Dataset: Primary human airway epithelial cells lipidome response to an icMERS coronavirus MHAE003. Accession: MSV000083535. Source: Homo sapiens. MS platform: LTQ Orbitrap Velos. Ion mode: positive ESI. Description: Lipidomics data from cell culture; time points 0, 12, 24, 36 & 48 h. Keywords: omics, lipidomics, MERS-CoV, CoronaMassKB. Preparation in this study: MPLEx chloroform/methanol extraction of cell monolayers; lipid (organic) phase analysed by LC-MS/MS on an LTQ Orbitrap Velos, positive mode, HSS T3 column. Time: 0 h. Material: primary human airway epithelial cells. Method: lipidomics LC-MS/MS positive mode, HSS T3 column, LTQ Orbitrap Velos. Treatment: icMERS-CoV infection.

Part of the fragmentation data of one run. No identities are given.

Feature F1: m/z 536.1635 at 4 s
m/e:
149.045; 167.055; 221.084; 223.063; 239.094; 281.051; 299.061; 344.976; 359.028; 415.036
height:
45.3; 17.8; 10.1; 9.0; 7.1; 52.8; 100.0; 21.3; 15.6; 42.7

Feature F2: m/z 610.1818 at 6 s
m/e:
149.045; 221.084; 239.095; 281.051; 285.009; 299.061; 355.070; 400.984; 415.036; 418.995
height:
16.0; 25.4; 16.4; 11.8; 30.0; 21.9; 100.0; 9.4; 9.2; 8.0

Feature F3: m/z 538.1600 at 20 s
m/e:
149.045; 151.041; 167.055; 281.051; 283.048; 299.061; 300.062; 301.058; 346.973; 417.034
height:
75.9; 18.6; 27.9; 46.9; 54.3; 84.5; 40.4; 100.0; 37.2; 64.4

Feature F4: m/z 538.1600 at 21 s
m/e:
281.198; 282.145; 283.081; 504.433; 505.246; 520.335; 521.250
height:
10.7; 3.1; 10.6; 2.4; 32.1; 5.5; 100.0

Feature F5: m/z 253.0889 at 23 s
m/e:
139.171; 139.989; 153.174; 193.211; 209.111; 211.216; 212.133; 225.196; 235.258; 236.236
height:
6.0; 6.1; 12.2; 6.5; 4.8; 5.7; 3.5; 5.0; 100.0; 10.6

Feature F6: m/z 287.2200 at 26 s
m/e:
125.000; 128.953; 160.977; 162.973; 168.909; 177.067; 185.117; 203.127; 224.966; 245.067
height:
6.3; 6.4; 5.5; 3.3; 2.7; 100.0; 13.5; 11.9; 7.5; 3.0

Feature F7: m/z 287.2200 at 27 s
m/e:
139.077; 147.177; 177.182; 183.048; 197.035; 201.116; 225.236; 228.975; 246.733; 270.298
height:
21.5; 16.6; 100.0; 19.9; 25.3; 30.6; 30.5; 22.4; 18.9; 60.5

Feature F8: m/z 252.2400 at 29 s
m/e:
113.132; 138.182; 181.021; 195.238; 196.149; 209.036; 210.251; 210.851
height:
13.8; 100.0; 20.4; 25.0; 5.2; 3.8; 3.4; 2.8

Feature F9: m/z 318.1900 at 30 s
m/e:
157.139; 243.235; 255.311; 258.153; 260.188; 276.176; 282.982; 300.309; 301.168; 302.039
height:
33.5; 13.0; 48.9; 31.5; 17.3; 12.7; 31.5; 32.5; 100.0; 12.7

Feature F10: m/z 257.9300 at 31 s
m/e:
98.077; 109.069; 111.114; 113.060; 113.092; 136.930; 196.966; 257.933
height:
7.1; 7.2; 7.0; 9.1; 7.1; 8.9; 8.5; 100.0

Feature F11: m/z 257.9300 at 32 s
m/e:
183.231; 184.021; 197.179; 198.212; 200.042; 214.161; 217.107; 240.285; 241.300; 241.923
height:
14.7; 12.8; 18.5; 11.0; 14.4; 11.3; 37.7; 46.4; 100.0; 11.2

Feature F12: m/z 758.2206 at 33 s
m/e:
149.045; 167.055; 221.085; 225.043; 281.051; 299.061; 341.017; 355.069; 359.028; 415.036
height:
61.1; 22.3; 30.5; 24.9; 53.2; 100.0; 29.2; 33.0; 70.2; 48.4

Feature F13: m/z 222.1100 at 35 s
m/e:
63.077; 120.035; 165.202; 178.185; 178.962; 180.974; 181.909; 204.180; 205.182; 214.262
height:
5.6; 8.9; 54.5; 100.0; 20.3; 10.2; 19.4; 56.4; 19.8; 18.7

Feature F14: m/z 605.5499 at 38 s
m/e:
477.235; 545.182; 547.960; 560.287; 561.052; 563.057; 587.152; 587.954; 588.612; 591.464
height:
32.5; 75.8; 30.7; 29.6; 31.8; 33.8; 100.0; 90.4; 68.2; 24.5

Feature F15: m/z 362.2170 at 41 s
m/e:
115.053; 299.157; 301.100; 302.260; 304.376; 317.148; 321.175; 326.269; 344.356; 345.397
height:
11.2; 97.1; 17.2; 26.9; 13.0; 100.0; 20.2; 19.8; 57.8; 71.5

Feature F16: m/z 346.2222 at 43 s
m/e:
165.192; 239.304; 243.182; 265.280; 286.155; 287.198; 301.222; 302.355; 311.388; 329.264
height:
12.8; 12.9; 16.0; 24.8; 38.1; 23.2; 58.7; 19.5; 37.5; 100.0

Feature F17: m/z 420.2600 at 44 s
m/e:
299.106; 323.188; 339.291; 357.314; 359.938; 362.235; 375.105; 376.123; 402.390; 403.396
height:
20.0; 15.2; 19.3; 100.0; 38.7; 16.5; 46.7; 16.1; 81.4; 48.4

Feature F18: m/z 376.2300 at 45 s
m/e:
157.137; 313.342; 316.212; 317.167; 318.339; 330.723; 331.377; 341.127; 358.267; 359.270
height:
14.7; 51.9; 19.6; 27.1; 15.2; 14.1; 67.3; 41.6; 58.2; 100.0

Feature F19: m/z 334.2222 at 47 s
m/e:
204.216; 249.109; 271.220; 275.137; 289.318; 290.262; 311.730; 316.393; 317.203; 325.205
height:
24.9; 27.1; 53.1; 23.2; 69.5; 21.4; 21.3; 100.0; 75.5; 21.6

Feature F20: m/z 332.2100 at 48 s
m/e:
113.059; 269.274; 272.290; 273.246; 285.250; 287.292; 288.181; 290.337; 297.315; 315.373
height:
8.5; 18.6; 6.8; 9.2; 7.0; 31.0; 7.8; 18.6; 16.7; 100.0

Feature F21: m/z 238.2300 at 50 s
m/e:
138.169; 139.135; 140.175; 178.167; 179.161; 181.227; 196.882; 197.919; 220.252; 221.231
height:
85.4; 100.0; 11.7; 15.2; 14.8; 12.7; 91.2; 20.0; 47.4; 36.5

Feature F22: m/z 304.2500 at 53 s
m/e:
183.880; 206.242; 241.249; 244.219; 246.063; 262.327; 263.274; 269.240; 286.104; 287.213
height:
18.4; 18.4; 100.0; 43.5; 12.3; 27.0; 15.6; 16.6; 78.1; 95.8

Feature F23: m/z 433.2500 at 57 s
m/e:
318.972; 321.048; 323.123; 370.175; 373.072; 388.238; 389.342; 391.190; 415.236; 416.374
height:
12.4; 53.4; 43.9; 20.1; 16.3; 18.3; 13.8; 19.0; 100.0; 38.3

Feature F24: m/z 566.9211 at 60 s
m/e:
469.032; 495.123; 507.125; 522.462; 523.197; 526.194; 544.851; 548.807; 549.654; 550.422
height:
35.7; 20.3; 37.4; 17.4; 49.6; 46.8; 25.2; 95.8; 100.0; 27.5

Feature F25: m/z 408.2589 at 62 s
m/e:
113.107; 311.289; 320.267; 327.400; 334.276; 345.286; 348.329; 349.309; 390.287; 391.370
height:
12.0; 13.4; 12.2; 13.7; 20.7; 37.5; 23.1; 24.7; 100.0; 51.6

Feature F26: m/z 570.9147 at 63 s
m/e:
471.392; 473.258; 507.347; 511.367; 525.277; 526.426; 527.120; 552.579; 553.450; 554.390
height:
16.8; 25.4; 19.5; 31.1; 18.8; 23.7; 18.7; 31.2; 100.0; 27.9

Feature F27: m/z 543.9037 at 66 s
m/e:
392.149; 463.443; 481.474; 483.465; 484.250; 487.546; 499.533; 525.516; 526.369; 527.462
height:
18.7; 31.1; 25.4; 22.5; 24.5; 21.5; 19.9; 91.6; 100.0; 52.4

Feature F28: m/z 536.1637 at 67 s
m/e:
149.045; 167.055; 221.084; 223.063; 281.051; 299.061; 341.017; 344.976; 359.028; 415.036
height:
49.2; 19.3; 10.1; 9.8; 55.5; 100.0; 7.3; 22.3; 15.1; 45.4

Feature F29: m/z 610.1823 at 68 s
m/e:
149.045; 221.084; 239.095; 281.051; 285.009; 299.062; 355.070; 400.985; 415.036; 418.995
height:
15.6; 22.7; 15.0; 12.1; 29.1; 20.9; 100.0; 9.9; 10.2; 7.9

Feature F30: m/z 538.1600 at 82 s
m/e:
149.045; 167.055; 281.051; 282.050; 283.048; 299.061; 300.062; 301.059; 346.974; 417.034
height:
70.1; 31.1; 50.2; 20.7; 50.9; 88.6; 39.0; 100.0; 23.9; 77.7

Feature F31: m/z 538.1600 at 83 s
m/e:
281.213; 282.223; 283.143; 505.231; 519.934; 521.254; 521.897
height:
9.0; 4.3; 10.2; 31.6; 3.5; 100.0; 4.1

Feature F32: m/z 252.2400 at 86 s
m/e:
113.094; 140.168; 175.168; 180.963; 193.175; 210.230; 211.009; 225.226; 234.278; 235.258
height:
14.5; 100.0; 7.4; 19.9; 5.2; 9.9; 15.9; 9.6; 51.5; 32.7

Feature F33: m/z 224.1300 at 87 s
m/e:
135.163; 139.068; 165.078; 168.212; 179.214; 179.925; 180.891; 188.222; 206.121; 207.143
height:
23.4; 37.2; 34.1; 39.9; 34.4; 36.6; 23.5; 39.0; 100.0; 74.9

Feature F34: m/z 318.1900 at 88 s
m/e:
155.089; 169.218; 191.983; 244.096; 255.304; 274.113; 277.084; 283.260; 300.323; 301.278
height:
11.1; 20.4; 9.1; 15.2; 34.8; 10.0; 8.6; 8.6; 34.1; 100.0

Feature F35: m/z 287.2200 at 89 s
m/e:
97.006; 98.984; 125.000; 128.953; 160.976; 177.067; 185.117; 203.128; 222.968; 224.964
height:
3.9; 3.0; 3.0; 7.9; 5.4; 100.0; 11.8; 9.6; 2.9; 5.5

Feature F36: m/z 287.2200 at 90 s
m/e:
152.853; 178.037; 185.230; 227.232; 228.119; 243.236; 244.094; 245.241; 246.114; 269.335
height:
4.3; 5.3; 16.0; 31.8; 5.0; 8.0; 6.8; 100.0; 5.6; 27.6

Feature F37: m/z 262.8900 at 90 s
m/e:
95.085; 104.992; 109.100; 124.937; 142.948; 149.060; 164.929; 220.925; 245.226; 262.887
height:
3.9; 12.4; 5.5; 7.0; 5.2; 4.6; 37.5; 6.3; 9.9; 100.0

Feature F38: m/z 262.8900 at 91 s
m/e:
137.181; 161.151; 165.021; 165.894; 190.966; 203.140; 219.157; 222.090; 245.283; 246.211
height:
21.6; 22.1; 12.8; 6.8; 9.6; 9.0; 11.3; 13.5; 100.0; 25.3

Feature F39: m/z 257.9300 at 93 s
m/e:
111.124; 177.076; 178.012; 223.134; 232.883; 240.134; 257.932
height:
8.8; 8.2; 7.1; 7.5; 8.8; 8.1; 100.0

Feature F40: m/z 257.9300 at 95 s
m/e:
102.010; 125.145; 197.083; 198.239; 214.250; 215.232; 217.048; 224.821; 228.281; 229.130
height:
22.8; 13.9; 100.0; 81.4; 18.9; 25.2; 14.1; 38.6; 20.3; 33.1

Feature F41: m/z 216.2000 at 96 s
m/e:
155.827; 167.076; 198.185
height:
4.4; 4.7; 100.0

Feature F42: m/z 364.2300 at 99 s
m/e:
115.153; 157.065; 201.237; 266.154; 301.208; 304.202; 319.250; 320.131; 346.215; 347.278
height:
23.9; 23.3; 15.5; 23.2; 36.1; 40.0; 24.2; 19.7; 100.0; 69.0

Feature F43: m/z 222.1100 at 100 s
m/e:
110.096; 128.052; 164.120; 165.210; 166.149; 178.215; 179.056; 181.062; 187.190; 214.197
height:
17.0; 12.8; 30.4; 49.4; 22.7; 100.0; 51.8; 87.5; 18.5; 23.9

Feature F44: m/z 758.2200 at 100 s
m/e:
149.045; 221.084; 239.095; 281.051; 299.061; 341.018; 355.070; 359.028; 415.036; 429.088
height:
41.2; 31.8; 18.1; 49.4; 100.0; 21.4; 47.1; 53.1; 45.2; 25.4

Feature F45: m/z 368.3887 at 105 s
m/e:
250.038; 305.380; 307.966; 309.117; 323.289; 326.729; 327.354; 338.264; 350.328; 351.340
height:
22.4; 15.9; 34.8; 19.8; 32.0; 21.4; 23.7; 16.0; 100.0; 91.6

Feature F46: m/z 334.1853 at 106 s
m/e:
113.127; 153.144; 171.168; 229.070; 271.270; 289.332; 291.724; 293.193; 316.276; 317.349
height:
31.5; 11.9; 17.6; 15.6; 49.7; 53.8; 15.6; 11.8; 100.0; 40.8

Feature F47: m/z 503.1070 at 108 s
m/e:
221.124; 281.228; 404.837; 415.090; 439.498; 440.422; 443.034; 459.663; 485.217; 486.259
height:
31.4; 100.0; 18.6; 37.2; 22.9; 19.9; 20.8; 16.1; 55.3; 25.0

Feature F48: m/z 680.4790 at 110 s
m/e:
495.828; 595.197; 596.135; 620.955; 622.255; 624.591; 637.190; 643.706; 662.359; 663.261
height:
33.3; 39.6; 39.8; 89.6; 29.3; 74.3; 31.8; 46.0; 100.0; 76.2

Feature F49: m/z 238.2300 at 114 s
m/e:
138.116; 139.185; 153.203; 178.161; 179.050; 181.199; 182.209; 196.138; 197.078; 197.847
height:
96.2; 100.0; 11.6; 28.1; 8.6; 34.6; 12.5; 32.0; 75.6; 6.6

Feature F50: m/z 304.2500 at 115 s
m/e:
111.048; 150.096; 167.170; 211.220; 219.022; 234.806; 248.147; 261.769; 269.254; 287.211
height:
16.7; 37.1; 17.7; 16.0; 21.0; 23.1; 16.1; 29.5; 35.0; 100.0

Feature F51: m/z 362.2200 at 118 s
m/e:
183.200; 264.305; 277.173; 299.149; 302.110; 303.107; 317.173; 326.370; 327.345; 347.428
height:
19.6; 22.7; 19.8; 73.9; 35.8; 36.9; 100.0; 23.5; 58.6; 26.9

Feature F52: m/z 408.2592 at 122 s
m/e:
97.133; 123.105; 278.339; 332.346; 345.239; 348.364; 363.296; 365.146; 390.284; 391.153
height:
11.8; 11.3; 15.0; 11.3; 51.3; 18.1; 86.0; 11.5; 100.0; 20.6

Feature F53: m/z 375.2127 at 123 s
m/e:
169.141; 301.218; 313.350; 316.371; 331.322; 333.047; 340.126; 341.287; 358.392; 359.198
height:
14.9; 12.8; 45.4; 18.3; 45.0; 21.2; 16.3; 33.4; 68.8; 100.0

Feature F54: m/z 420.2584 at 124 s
m/e:
299.147; 317.227; 321.249; 346.426; 357.340; 360.291; 375.426; 379.349; 402.319; 403.368
height:
15.1; 16.4; 15.6; 14.3; 68.4; 17.9; 60.6; 14.1; 100.0; 78.0

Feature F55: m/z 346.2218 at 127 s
m/e:
155.118; 265.249; 283.267; 286.079; 287.104; 301.240; 302.268; 311.380; 328.237; 329.353
height:
13.3; 11.6; 34.5; 22.2; 13.7; 45.6; 11.7; 13.9; 58.9; 100.0

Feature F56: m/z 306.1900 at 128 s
m/e:
150.181; 169.833; 221.132; 234.207; 246.192; 247.243; 250.008; 265.332; 288.312; 292.691
height:
30.8; 20.5; 44.1; 25.7; 45.4; 46.3; 24.4; 19.0; 100.0; 19.9

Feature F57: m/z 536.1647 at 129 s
m/e:
149.045; 167.055; 221.084; 223.063; 281.051; 299.062; 341.018; 344.976; 359.028; 415.036
height:
48.2; 17.5; 9.6; 8.9; 55.1; 100.0; 7.7; 20.4; 15.1; 43.6

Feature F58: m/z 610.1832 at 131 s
m/e:
149.045; 221.084; 239.095; 281.051; 285.009; 299.061; 355.070; 400.984; 415.036; 418.995
height:
15.6; 24.0; 15.5; 12.1; 30.4; 21.7; 100.0; 9.5; 10.0; 8.0

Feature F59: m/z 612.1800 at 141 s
m/e:
149.045; 221.084; 239.095; 285.010; 287.006; 299.061; 301.059; 355.069; 356.070; 357.067
height:
23.6; 30.2; 16.4; 27.5; 18.1; 17.9; 15.0; 64.1; 31.8; 100.0

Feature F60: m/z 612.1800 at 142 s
m/e:
221.191; 281.160; 283.156; 355.160; 356.177; 357.134; 371.195; 373.210; 579.378; 595.367
height:
4.4; 4.3; 5.3; 61.4; 40.0; 100.0; 4.4; 5.3; 6.4; 7.9

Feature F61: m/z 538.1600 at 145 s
m/e:
149.045; 167.055; 281.051; 283.048; 299.061; 300.062; 301.059; 346.973; 361.026; 417.035
height:
83.9; 27.1; 56.0; 56.6; 81.1; 34.4; 100.0; 32.3; 28.9; 60.5

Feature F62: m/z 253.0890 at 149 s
m/e:
123.124; 139.089; 155.162; 182.206; 195.224; 197.255; 199.196; 211.268; 217.277; 236.226
height:
6.9; 54.3; 17.0; 20.1; 90.9; 16.8; 6.8; 23.4; 40.2; 100.0

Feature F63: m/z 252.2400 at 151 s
m/e:
81.101; 138.151; 139.132; 181.192; 193.215; 196.030; 198.031; 208.252; 209.242; 225.051
height:
3.2; 100.0; 3.3; 4.6; 9.5; 2.9; 2.7; 6.2; 4.8; 5.6

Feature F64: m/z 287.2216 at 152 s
m/e:
98.984; 160.977; 162.973; 177.067; 185.117; 203.127; 224.966; 269.120
height:
2.7; 4.8; 2.9; 100.0; 9.1; 7.5; 4.6; 2.0

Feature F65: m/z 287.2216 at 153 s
m/e:
177.183; 185.207; 203.207; 211.267; 223.158; 226.207; 227.261; 245.250; 269.288; 270.309
height:
25.6; 18.3; 5.3; 4.5; 4.5; 5.5; 14.9; 100.0; 65.6; 16.2

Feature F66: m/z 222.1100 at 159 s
m/e:
119.046; 148.860; 166.213; 177.180; 179.166; 181.139; 194.206; 204.209; 205.183; 207.165
height:
4.1; 4.9; 11.6; 14.9; 3.1; 6.0; 31.5; 100.0; 29.4; 4.3

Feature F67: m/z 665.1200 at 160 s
m/e:
524.240; 525.202; 542.240; 543.195; 552.506; 607.424; 608.583; 609.551; 647.517; 653.737
height:
15.6; 37.0; 34.7; 77.2; 10.4; 11.6; 100.0; 50.9; 19.6; 10.4

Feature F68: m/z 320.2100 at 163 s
m/e:
97.065; 135.080; 149.060; 152.071; 231.086; 236.103; 257.137; 276.173; 302.137; 302.176
height:
56.3; 40.2; 95.7; 58.7; 64.2; 98.0; 53.5; 66.2; 100.0; 63.7

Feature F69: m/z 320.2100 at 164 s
m/e:
241.256; 257.272; 275.295; 276.221; 284.300; 285.252; 292.282; 301.707; 302.365; 303.336
height:
8.2; 34.7; 45.0; 9.1; 8.6; 10.6; 8.7; 13.5; 100.0; 57.1

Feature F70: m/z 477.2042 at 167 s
m/e:
239.185; 239.800; 459.451; 460.446
height:
100.0; 15.1; 10.6; 3.6

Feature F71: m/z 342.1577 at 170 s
m/e:
213.104; 286.239; 296.334; 297.363; 307.331; 310.310; 324.401; 325.248; 325.865; 333.947
height:
13.7; 7.9; 4.9; 20.7; 3.4; 3.4; 51.5; 100.0; 7.8; 3.0

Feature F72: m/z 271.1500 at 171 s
m/e:
141.096; 169.142; 195.172; 197.139; 211.266; 215.135; 225.247; 226.116; 252.319; 253.294
height:
5.3; 9.6; 4.5; 18.8; 4.7; 6.1; 100.0; 6.0; 5.7; 44.2

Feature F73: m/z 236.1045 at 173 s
m/e:
97.132; 154.190; 178.138; 192.226; 207.265; 208.141; 217.175; 218.177; 219.151; 220.042
height:
11.2; 6.3; 3.8; 3.0; 3.1; 2.3; 9.8; 22.6; 100.0; 2.6

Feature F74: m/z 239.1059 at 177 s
m/e:
121.136; 133.133; 151.150; 166.158; 177.159; 193.195; 197.225; 211.218; 221.116; 221.813
height:
5.3; 67.6; 14.9; 8.3; 39.7; 13.4; 6.6; 14.8; 100.0; 25.5

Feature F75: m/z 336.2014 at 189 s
m/e:
115.135; 123.090; 139.158; 169.163; 201.159; 251.250; 291.164; 301.324; 318.350; 319.312
height:
12.9; 34.0; 26.0; 80.9; 30.7; 70.0; 14.7; 36.6; 100.0; 58.9

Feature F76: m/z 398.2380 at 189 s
m/e:
160.099; 329.355; 338.372; 340.371; 345.287; 353.406; 363.309; 366.430; 380.344; 381.344
height:
16.7; 6.9; 10.6; 7.6; 11.9; 36.5; 33.3; 18.3; 100.0; 82.2

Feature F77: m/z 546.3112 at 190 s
m/e:
123.083; 479.440; 499.535; 500.572; 501.477; 511.464; 528.503; 529.478; 537.372; 538.089
height:
14.3; 16.9; 14.8; 100.0; 88.9; 33.5; 94.5; 73.5; 29.7; 24.2

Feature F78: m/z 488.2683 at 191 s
m/e:
452.464; 453.377; 470.516; 471.422; 479.310; 479.946
height:
2.2; 2.9; 15.8; 7.4; 100.0; 30.6

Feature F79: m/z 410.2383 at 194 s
m/e:
97.064; 98.032; 99.044; 151.073; 175.034; 176.038; 197.078; 298.350; 328.085; 347.898
height:
15.4; 9.6; 12.1; 10.4; 100.0; 53.9; 9.8; 10.8; 14.1; 11.8

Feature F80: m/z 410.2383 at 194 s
m/e:
246.128; 323.376; 327.261; 328.182; 329.139; 350.307; 352.305; 378.332; 392.369; 393.379
height:
11.8; 8.0; 11.9; 100.0; 18.7; 11.3; 7.3; 7.2; 24.1; 6.3

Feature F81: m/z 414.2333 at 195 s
m/e:
209.163; 283.320; 325.376; 332.222; 333.192; 340.418; 354.423; 396.431; 405.460; 406.471
height:
41.4; 39.7; 35.0; 100.0; 36.0; 42.6; 42.8; 59.6; 86.6; 66.1

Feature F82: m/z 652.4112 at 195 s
m/e:
488.260; 489.265; 570.187; 571.162; 635.526
height:
8.0; 3.3; 15.8; 3.0; 100.0

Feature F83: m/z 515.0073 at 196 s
m/e:
104.992; 186.995; 268.998
height:
35.5; 100.0; 52.4

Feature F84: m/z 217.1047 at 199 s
m/e:
55.023; 97.123; 99.116; 125.057; 138.184; 150.193; 156.005; 156.954; 173.146; 187.169
height:
4.6; 5.9; 2.7; 4.8; 59.8; 2.5; 100.0; 15.4; 2.7; 89.5

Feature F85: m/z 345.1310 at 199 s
m/e:
104.992; 123.042; 137.057; 197.079; 199.036; 213.052; 213.109; 262.981; 271.094; 345.130
height:
6.4; 2.8; 2.1; 2.8; 5.0; 20.3; 2.0; 2.9; 42.1; 100.0

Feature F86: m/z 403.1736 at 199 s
m/e:
123.042; 137.057; 195.099; 197.057; 197.078; 199.036; 255.120; 271.094; 329.134; 403.171
height:
5.6; 4.6; 2.8; 5.4; 6.6; 12.4; 4.7; 44.9; 14.0; 100.0

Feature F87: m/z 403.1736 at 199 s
m/e:
195.173; 197.163; 199.169; 211.130; 255.267; 271.250; 272.088; 321.251; 329.317; 345.304
height:
6.6; 17.3; 16.5; 13.3; 8.0; 100.0; 4.8; 5.3; 64.4; 5.5

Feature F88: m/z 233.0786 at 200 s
m/e:
101.932; 130.138; 151.116; 162.950; 175.154; 186.123; 189.242; 197.237; 215.235; 216.058
height:
16.4; 14.9; 16.7; 9.6; 29.7; 7.6; 19.7; 10.5; 100.0; 13.3

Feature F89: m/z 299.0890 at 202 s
m/e:
138.163; 140.174; 209.235; 225.109; 226.104; 239.146; 241.292; 253.291; 267.304; 281.310
height:
5.1; 34.0; 4.3; 100.0; 15.6; 7.6; 4.6; 7.0; 6.9; 24.5

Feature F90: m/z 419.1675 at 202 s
m/e:
197.158; 211.180; 213.166; 227.208; 271.210; 285.342; 287.231; 327.330; 345.320; 387.353
height:
7.4; 7.2; 27.5; 19.9; 40.5; 8.6; 36.7; 11.2; 100.0; 9.4

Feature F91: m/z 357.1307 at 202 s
m/e:
123.041; 137.057; 140.143; 197.057; 199.036; 209.078; 223.073; 225.052; 283.094; 357.130
height:
2.6; 3.8; 4.9; 2.7; 4.2; 8.9; 2.5; 16.4; 25.9; 100.0

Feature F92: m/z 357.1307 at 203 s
m/e:
199.101; 209.176; 225.120; 227.201; 245.277; 269.229; 283.176; 299.272; 339.271; 340.189
height:
5.8; 8.7; 33.8; 5.8; 7.1; 16.4; 100.0; 9.9; 11.8; 5.5

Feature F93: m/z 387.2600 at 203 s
m/e:
171.149; 181.084; 183.063; 195.099; 255.120; 313.162
height:
100.0; 4.3; 7.2; 5.6; 9.1; 4.6

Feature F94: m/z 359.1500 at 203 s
m/e:
123.041; 137.057; 140.143; 191.040; 197.078; 199.036; 227.068; 271.094; 285.112; 359.146
height:
17.9; 7.3; 7.4; 100.0; 10.4; 6.2; 17.5; 46.9; 6.6; 76.2

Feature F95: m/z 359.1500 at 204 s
m/e:
123.114; 191.117; 197.201; 199.145; 211.190; 227.175; 271.206; 271.947; 285.212; 341.334
height:
11.3; 19.2; 10.3; 6.0; 14.3; 23.4; 100.0; 19.6; 40.0; 16.1

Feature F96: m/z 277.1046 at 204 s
m/e:
111.038; 136.137; 140.144; 147.841; 157.102; 213.122; 213.821; 235.168; 241.299; 277.104
height:
2.7; 2.8; 4.0; 3.7; 8.2; 5.4; 3.6; 4.2; 3.0; 100.0

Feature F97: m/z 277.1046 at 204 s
m/e:
140.182; 142.173; 164.037; 171.062; 177.140; 217.255; 231.003; 258.264; 259.281; 260.290
height:
7.5; 5.6; 4.8; 6.5; 7.3; 22.5; 9.9; 8.6; 100.0; 37.2

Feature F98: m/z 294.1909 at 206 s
m/e:
99.119; 145.116; 174.215; 218.264; 231.088; 231.911; 248.295; 258.315; 276.210; 277.325
height:
6.7; 6.3; 9.1; 6.5; 57.0; 12.4; 9.9; 6.1; 100.0; 14.1

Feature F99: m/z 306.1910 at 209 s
m/e:
139.070; 175.120; 177.189; 177.980; 187.200; 201.059; 243.205; 246.232; 261.295; 288.218
height:
9.2; 13.6; 13.6; 12.6; 8.5; 10.4; 20.2; 25.1; 32.9; 100.0

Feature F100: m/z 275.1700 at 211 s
m/e:
146.876; 185.158; 187.185; 189.077; 219.253; 229.161; 233.289; 240.292; 243.226; 258.299
height:
38.6; 10.6; 12.7; 16.4; 23.5; 11.2; 26.1; 42.8; 18.2; 100.0
